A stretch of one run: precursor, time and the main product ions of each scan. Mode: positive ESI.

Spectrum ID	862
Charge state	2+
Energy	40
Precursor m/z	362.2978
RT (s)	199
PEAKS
58.0660; 894
62.0608; 972
81.0704; 2205
84.0812; 1218
91.0546; 640
102.0916; 10000
119.0856; 666
120.0886; 681
123.1167; 3433
283.2622; 2734
302.1953; 1141
340.3204; 2357
362.2970; 9487
540.4240; 726
END

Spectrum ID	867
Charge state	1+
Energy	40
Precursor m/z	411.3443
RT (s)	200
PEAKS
56.1748; 323
65.5350; 334
92.4595; 377
92.5062; 308
133.7336; 410
180.7427; 336
225.8627; 345
274.7083; 382
411.3426; 10000
END

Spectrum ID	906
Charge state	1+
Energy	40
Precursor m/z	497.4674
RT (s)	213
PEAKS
88.1126; 10000
END

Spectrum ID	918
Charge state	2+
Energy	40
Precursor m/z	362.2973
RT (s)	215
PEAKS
57.0708; 1948
58.0660; 1682
81.0705; 2428
84.0813; 1510
85.0654; 1602
102.0917; 2888
123.1168; 2126
140.1432; 954
145.0494; 1312
202.1070; 2839
283.2623; 4255
312.2530; 4424
340.3198; 3135
362.2971; 10000
END

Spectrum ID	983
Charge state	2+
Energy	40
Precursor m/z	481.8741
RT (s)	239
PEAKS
68.5434; 459
81.0704; 2277
84.0813; 1956
95.0859; 572
102.0916; 2473
123.1167; 2122
140.1433; 1160
145.0495; 1144
202.1071; 2325
258.1693; 370
283.2625; 2469
340.3197; 2671
481.8723; 10000
541.3461; 915
END

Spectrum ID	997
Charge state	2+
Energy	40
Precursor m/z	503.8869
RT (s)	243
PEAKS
81.0705; 1996
84.0813; 2520
88.1125; 719
95.0860; 361
102.0917; 9243
123.1168; 2247
128.1070; 482
145.0493; 749
202.1073; 1406
283.2623; 2328
340.3201; 2734
503.8854; 10000
585.3743; 982
823.5937; 699
END

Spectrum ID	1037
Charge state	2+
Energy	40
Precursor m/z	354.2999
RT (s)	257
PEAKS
57.0708; 1129
58.0660; 6577
59.0500; 1632
62.0607; 773
81.0704; 2939
84.0814; 1196
102.0916; 1741
103.0756; 5332
123.1168; 3057
140.1432; 935
258.1695; 2808
311.2939; 3372
354.2993; 10000
368.3523; 1472
END

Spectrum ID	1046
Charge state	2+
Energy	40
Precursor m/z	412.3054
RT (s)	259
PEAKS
81.0704; 3323
84.0812; 1937
88.1126; 1448
99.0444; 1019
101.0233; 916
102.0918; 3728
123.1167; 3782
145.0493; 3525
202.1067; 6602
283.2626; 3179
340.3205; 3257
402.2118; 1088
412.3050; 10000
540.4233; 1606
END

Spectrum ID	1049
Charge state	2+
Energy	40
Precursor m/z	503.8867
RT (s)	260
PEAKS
81.0705; 1592
84.0813; 2106
85.0653; 349
102.0917; 2225
123.1169; 1760
145.0493; 992
184.1692; 621
202.1070; 2214
283.2625; 2162
284.1845; 490
340.3202; 2156
453.8412; 710
503.8853; 10000
585.3743; 757
END

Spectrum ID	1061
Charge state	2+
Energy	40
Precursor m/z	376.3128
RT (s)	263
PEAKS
57.0707; 499
58.0661; 540
62.0609; 902
81.0704; 2410
84.0813; 1576
95.0858; 491
102.0917; 9639
123.1169; 2666
128.1069; 402
302.1947; 1235
311.2935; 2803
368.3515; 2678
376.3127; 10000
568.4584; 657
END

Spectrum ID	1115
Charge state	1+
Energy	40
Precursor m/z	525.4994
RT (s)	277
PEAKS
88.1126; 10000
END

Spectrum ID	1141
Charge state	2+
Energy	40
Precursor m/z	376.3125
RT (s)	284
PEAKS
57.0708; 1831
58.0660; 1361
81.0705; 2314
84.0813; 1479
85.0654; 1401
102.0917; 2942
123.1168; 2302
145.0494; 1781
202.1071; 3218
311.2939; 4497
326.2682; 3901
326.7702; 1140
368.3517; 2791
376.3126; 10000
END

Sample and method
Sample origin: Mus musculus
MS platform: Thermo Q Exactive Plus Orbitrap
Treatment: transverse aortic constriction
Genotype: Fgf21 floxed control (wild type)
Material: heart
Time: 2 weeks post-surgery
Method: positive ion mode, reversed phase C18
Sample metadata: sample source: Heart
Study: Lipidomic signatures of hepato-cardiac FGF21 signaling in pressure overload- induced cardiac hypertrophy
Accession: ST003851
